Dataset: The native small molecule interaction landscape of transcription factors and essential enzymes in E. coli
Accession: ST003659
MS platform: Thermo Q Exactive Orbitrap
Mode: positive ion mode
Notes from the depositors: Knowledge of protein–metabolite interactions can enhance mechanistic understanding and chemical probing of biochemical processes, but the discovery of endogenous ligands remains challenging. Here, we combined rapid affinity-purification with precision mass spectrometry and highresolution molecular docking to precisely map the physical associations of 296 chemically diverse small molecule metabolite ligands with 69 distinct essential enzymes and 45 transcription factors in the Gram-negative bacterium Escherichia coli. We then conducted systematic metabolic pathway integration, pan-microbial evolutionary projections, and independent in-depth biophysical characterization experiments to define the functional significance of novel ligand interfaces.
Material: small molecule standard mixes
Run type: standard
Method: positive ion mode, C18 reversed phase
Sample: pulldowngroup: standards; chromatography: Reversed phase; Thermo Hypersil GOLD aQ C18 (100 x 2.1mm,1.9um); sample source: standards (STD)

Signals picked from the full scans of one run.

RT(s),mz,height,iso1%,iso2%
140,190.872,3.8e4,-,-
140,246.902,3.5e4,-,-
140,172.033,3.4e4,-,-
140,170.990,3.3e4,-,-
140,247.027,2.5e4,-,-
140,192.976,2.4e4,-,-
140,178.034,1.8e4,-,-
140,190.964,1.8e4,-,-
141,212.984,1.4e5,-,-
141,378.189,5.8e4,-,-
141,276.910,5.8e4,-,-
141,324.135,5.7e4,-,-
141,259.155,4.5e4,-,-
141,183.912,4.3e4,-,-
141,206.916,4.2e4,-,-
141,259.144,3.9e4,-,-
141,467.802,3.9e4,-,-
141,272.165,3.8e4,-,-
141,225.159,3.7e4,-,-
141,262.983,3.6e4,-,-
141,174.029,3.5e4,-,-
141,399.347,3.2e4,-,-
141,435.812,3.2e4,-,-
141,231.040,3.2e4,-,-
141,189.102,3.1e4,-,-
141,210.935,2.8e4,-,-
141,185.154,2.7e4,-,-
141,179.880,2.5e4,-,-
141,519.241,2.0e4,-,-
141,185.928,1.9e4,-,-
142,427.272,8.1e4,-,-
142,249.195,6.7e4,-,-
142,246.189,5.7e4,-,-
142,168.917,4.2e4,-,-
142,392.288,3.7e4,-,-
142,174.961,3.3e4,-,-
142,265.966,3.1e4,-,-
142,163.959,2.2e4,-,-
142,449.827,2.2e4,-,-
142,188.092,1.8e4,-,-
143,198.969,1.9e5,-,-
143,276.160,1.1e5,-,-
143,164.143,1.0e5,-,-
143,192.138,8.8e4,-,-
143,239.175,5.7e4,-,-
143,207.149,3.9e4,-,-
143,242.154,3.8e4,-,-
143,203.989,3.2e4,-,-
143,404.185,2.6e4,-,-
143,152.071,1.9e4,-,-
144,179.030,7.2e4,-,-
144,202.144,5.9e4,-,-
144,179.154,3.4e4,-,-
144,281.186,3.3e4,-,-
144,252.170,2.8e4,-,-
144,199.022,2.8e4,-,-
144,397.197,2.7e4,-,-
144,182.996,2.3e4,-,-
144,295.201,2.1e4,-,-
144,234.988,2.0e4,-,-
144,262.878,1.9e4,-,-
144,204.016,1.9e4,-,-
144,153.055,1.8e4,-,-
144,243.138,1.7e4,-,-
145,223.180,9.0e4,12,-
145,309.908,4.2e4,-,-
145,198.149,3.6e4,-,-
145,274.897,3.0e4,-,-
145,262.155,3.0e4,-,-
145,251.175,2.8e4,-,-
145,257.185,2.4e4,-,-
145,246.931,2.3e4,-,-
145,556.733,1.9e4,-,-
145,201.923,1.7e4,-,-
145,250.894,1.7e4,-,-
145,299.878,1.7e4,-,-
146,241.191,1.1e5,16,-
146,330.184,8.6e4,-,-
146,255.084,3.8e4,-,-
146,327.863,3.5e4,-,-
146,226.952,2.5e4,-,-
146,325.044,2.5e4,-,-
146,286.870,2.1e4,-,-
147,305.186,7.2e4,-,-
147,378.239,4.3e4,-,-
147,324.877,2.8e4,-,-
147,253.228,1.9e4,-,-
147,181.463,1.9e4,-,-
148,340.260,1.5e5,18,-
148,171.102,1.2e5,11,-
148,388.254,5.7e4,-,-
148,371.228,4.5e4,-,-
148,214.134,4.2e4,-,-
148,272.139,3.1e4,-,-
148,301.239,2.6e4,-,-
148,198.952,1.9e4,-,-
148,284.931,1.8e4,-,-
148,271.027,1.7e4,-,-
149,286.180,1.2e5,20,-
149,329.153,3.5e4,-,-
149,276.873,2.5e4,-,-
149,166.086,2.0e4,-,-
149,309.936,1.7e4,-,-
150,217.032,9.3e4,-,-
150,282.884,9.2e4,-,-
150,268.934,3.2e4,-,-
150,305.982,3.0e4,-,-
150,292.925,2.7e4,-,-
150,195.960,2.4e4,-,-
150,174.128,2.2e4,-,-
150,183.081,2.1e4,-,-
150,373.197,1.9e4,-,-
150,203.938,1.7e4,-,-
152,271.148,1.7e5,15,-
152,183.062,1.3e5,-,-
152,309.181,1.0e5,17,-
152,191.154,7.7e4,-,-
152,232.181,5.6e4,-,-
152,307.238,4.0e4,-,-
152,227.078,3.7e4,-,-
152,401.229,3.5e4,-,-
152,252.160,3.3e4,-,-
152,182.065,3.3e4,-,-
152,293.941,2.1e4,-,-
153,254.129,2.2e5,16,-
153,301.155,8.8e4,23,-
153,369.148,6.6e4,-,-
153,272.855,4.6e4,-,-
154,284.143,1.2e5,-,-
154,266.187,5.1e4,-,-
154,306.170,5.0e4,-,-
154,326.207,2.4e4,-,-
154,342.192,2.4e4,-,-
154,151.087,2.2e4,-,-
155,348.108,1.1e5,21,-
155,265.155,9.5e4,-,-
155,222.000,3.4e4,-,-
156,324.168,1.9e5,-,-
156,284.179,1.1e5,13,-
156,432.281,6.4e4,-,-
156,399.276,3.8e4,-,-
156,293.150,2.4e4,-,-
156,197.081,1.9e4,-,-
157,443.129,1.9e5,25,-
157,269.132,1.2e5,-,-
157,282.164,1.2e5,-,-
157,283.166,7.8e4,-,-
157,218.978,4.6e4,-,-
157,309.199,3.8e4,-,-
157,253.191,2.8e4,-,-
158,177.040,2.2e5,-,-
158,251.175,1.1e5,-,-
158,309.145,9.2e4,-,-
158,294.976,9.1e4,-,-
158,266.005,6.4e4,-,-
158,256.145,6.3e4,-,-
158,322.165,5.4e4,-,-
158,204.069,3.1e4,-,-
158,313.158,3.0e4,-,-
158,325.212,2.0e4,-,-
159,354.064,2.3e5,15,-
159,264.009,2.2e5,-,-
159,294.058,2.1e5,-,-
159,369.187,2.1e5,-,-
159,278.033,2.0e5,-,-
159,290.074,1.9e5,-,-
159,391.182,1.9e5,-,-
159,423.161,1.7e5,-,-
159,291.077,1.5e5,-,-
159,337.064,1.5e5,21,-
159,347.218,1.5e5,-,-
159,276.102,1.4e5,-,-
159,326.085,1.4e5,-,-
159,450.071,1.4e5,-,-
159,391.973,1.4e5,15,25
159,246.042,1.3e5,-,-
159,186.042,1.2e5,-,-
159,260.098,1.2e5,-,-
159,404.981,1.2e5,-,-
159,373.962,1.1e5,-,-
159,315.040,1.1e5,-,-
159,526.161,1.1e5,-,-
159,216.081,1.1e5,-,-
159,242.087,1.0e5,-,-
159,417.989,1.0e5,-,-
159,334.017,9.8e4,-,-
159,532.080,9.8e4,-,-
159,273.066,9.3e4,-,-
159,245.028,9.0e4,-,-
159,386.971,9.0e4,-,-
159,489.111,8.8e4,-,-
159,324.102,8.8e4,-,-
159,353.056,8.5e4,-,-
159,357.147,8.4e4,-,-
159,294.048,8.3e4,-,-
159,369.200,8.2e4,-,-
159,244.086,8.2e4,-,-
159,308.074,7.9e4,-,-
159,291.040,7.8e4,-,-
159,381.944,7.7e4,-,-
159,491.033,7.2e4,-,-
159,218.077,7.1e4,-,-
159,312.069,7.1e4,-,-
159,362.011,6.8e4,-,-
159,299.233,6.4e4,-,-
159,347.049,6.3e4,-,-
159,212.059,6.1e4,-,-
159,188.038,5.9e4,-,-
159,292.048,5.9e4,-,-
159,308.111,5.8e4,-,-
159,432.005,5.6e4,-,-
159,172.112,5.5e4,-,-
159,190.016,5.1e4,-,-
159,280.086,5.1e4,-,-
159,414.965,5.0e4,-,-
159,422.020,4.9e4,-,-
159,281.085,4.9e4,-,-
159,209.988,4.9e4,-,-
159,228.032,4.9e4,-,-
159,215.060,4.9e4,-,-
159,475.172,4.5e4,-,-
159,304.050,4.3e4,-,-
159,278.051,4.2e4,-,-
159,275.065,4.2e4,-,-
159,305.048,4.2e4,-,-
159,391.001,4.1e4,-,-
159,258.064,4.1e4,-,-
159,232.012,4.0e4,-,-
159,187.025,3.9e4,-,-
159,348.033,3.9e4,-,-
159,394.223,3.9e4,-,-
159,246.119,3.8e4,-,-
159,356.139,3.7e4,-,-
159,256.027,3.7e4,-,-
159,259.050,3.5e4,-,-
159,375.020,3.4e4,-,-
159,244.076,3.3e4,-,-
159,357.990,3.2e4,-,-
159,322.090,3.1e4,-,-
159,229.039,3.1e4,-,-
159,307.983,3.0e4,-,-
159,411.994,3.0e4,-,-
159,394.952,2.9e4,-,-
159,225.076,2.9e4,-,-
159,296.197,2.8e4,-,-
159,376.001,2.7e4,-,-
159,373.999,2.6e4,-,-
159,259.061,2.6e4,-,-
159,383.942,2.6e4,-,-
159,231.031,2.6e4,-,-
159,216.032,2.5e4,-,-
159,367.991,2.5e4,-,-
159,476.178,2.5e4,-,-
159,293.009,2.4e4,-,-
159,447.224,2.3e4,-,-
159,350.060,2.3e4,-,-
159,389.034,2.2e4,-,-
159,401.998,2.1e4,-,-
159,302.223,1.9e4,-,-
159,311.197,1.9e4,-,-
159,507.078,1.7e4,-,-
160,325.159,5.7e4,-,-
160,635.067,3.6e4,-,-
160,193.050,2.4e4,-,-
161,476.307,5.1e4,-,-
162,258.160,9.7e4,-,-
162,378.123,9.3e4,-,-
162,336.139,8.6e4,-,-
162,296.168,7.7e4,-,-
162,167.068,6.9e4,-,-
162,219.081,6.8e4,-,-
162,364.134,5.1e4,-,-
162,308.234,4.4e4,-,-
162,264.171,4.2e4,-,-
162,327.137,3.7e4,-,-
162,268.170,3.5e4,-,-
162,312.244,3.1e4,-,-
162,243.016,2.2e4,-,-
162,314.142,2.0e4,-,-
164,213.070,2.1e5,-,-
164,224.013,1.8e5,-,-
164,435.261,1.3e5,26,-
164,220.990,1.1e5,-,-
164,371.081,1.1e5,-,-
164,314.121,1.1e5,-,-
164,299.004,8.9e4,-,-
164,269.060,7.7e4,-,-
164,270.991,7.6e4,-,-
164,341.048,7.4e4,-,-
164,253.056,5.6e4,-,-
164,258.964,5.0e4,-,-
164,266.139,5.0e4,27,-
164,375.102,4.8e4,-,-
164,223.028,4.5e4,-,-
164,277.032,4.1e4,-,-
164,255.045,3.8e4,-,-
164,262.181,3.6e4,-,-
164,228.123,2.9e4,-,-
164,201.050,2.9e4,-,-
164,195.066,2.7e4,-,-
164,232.170,2.7e4,-,-
164,350.948,2.5e4,-,-
164,453.860,2.3e4,-,-
164,338.925,2.2e4,-,-
164,252.998,2.1e4,-,-
164,323.197,2.1e4,-,-
164,305.027,1.9e4,-,-
165,227.050,1.8e5,-,-
165,189.052,1.7e5,9,-
165,239.000,1.7e5,-,-
165,260.165,1.6e5,14,-
165,256.967,1.6e5,-,-
165,265.000,9.4e4,-,-
165,177.023,9.2e4,-,-
165,366.920,9.0e4,-,-
165,199.055,8.1e4,-,-
165,280.004,8.0e4,-,-
165,287.176,7.7e4,24,-
165,253.016,7.6e4,-,-
165,265.998,7.5e4,-,-
165,210.961,7.3e4,-,-
165,173.078,7.0e4,-,-
165,207.011,7.0e4,-,-
165,362.208,6.4e4,-,-
165,291.048,5.2e4,-,-
165,283.032,4.8e4,-,-
165,247.044,4.1e4,-,-
165,354.970,3.9e4,-,-
165,326.190,3.7e4,-,-
165,174.460,3.6e4,-,-
165,233.998,3.6e4,-,-
165,237.992,3.6e4,-,-
165,229.034,3.5e4,-,-
165,347.021,3.4e4,-,-
165,301.239,3.2e4,-,-
165,245.165,3.2e4,-,-
165,326.208,3.2e4,-,-
165,313.158,3.1e4,-,-
165,298.014,2.9e4,-,-
165,209.998,2.7e4,-,-
165,353.153,2.7e4,-,-
165,350.208,2.5e4,-,-
165,321.923,2.4e4,-,-
165,222.990,2.3e4,-,-
165,385.179,2.0e4,-,-
165,372.980,2.0e4,-,-
165,356.891,1.9e4,-,-
166,281.186,6.1e4,-,-
166,328.238,4.7e4,-,-
166,272.186,4.3e4,-,-
166,202.090,3.9e4,-,-
166,428.182,3.6e4,-,-
166,377.171,2.5e4,-,-
166,224.143,2.4e4,-,-
166,339.228,2.3e4,-,-
166,181.463,1.9e4,-,-
166,319.250,1.8e4,-,-
167,307.202,6.4e4,-,-
167,520.334,5.0e4,-,-
167,323.160,4.9e4,-,-
167,218.081,4.1e4,-,-
167,226.108,3.8e4,-,-
167,311.142,3.0e4,-,-
167,339.255,2.8e4,-,-
167,380.218,2.6e4,-,-
167,257.129,2.5e4,-,-
167,200.071,2.0e4,-,-
168,244.181,1.2e5,-,-
168,215.067,6.4e4,-,-
168,341.153,6.0e4,-,-
168,297.145,4.4e4,-,-
168,338.233,4.2e4,-,-
168,283.148,3.6e4,-,-
168,282.218,3.2e4,-,-
168,240.150,2.6e4,-,-
168,319.166,2.6e4,-,-
168,150.092,2.2e4,-,-
169,369.185,1.5e5,-,-
169,271.144,3.5e4,-,-
169,301.192,2.4e4,-,-
169,238.144,2.2e4,-,-
169,346.202,2.2e4,-,-
170,319.133,4.8e4,-,-
170,405.239,4.2e4,-,-
170,475.327,3.4e4,-,-
170,247.027,2.8e4,-,-
170,193.170,2.0e4,-,-
170,439.245,2.0e4,-,-
170,285.863,1.8e4,-,-
171,249.196,1.3e5,-,-
171,319.045,1.0e5,-,-
171,203.059,9.3e4,-,-
171,322.213,9.1e4,-,-
171,236.035,8.0e4,-,-
171,235.076,7.9e4,-,-
171,232.040,6.7e4,-,-
171,193.102,6.4e4,-,-
171,217.037,6.4e4,-,-
171,209.003,6.0e4,-,-
171,429.170,6.0e4,-,-
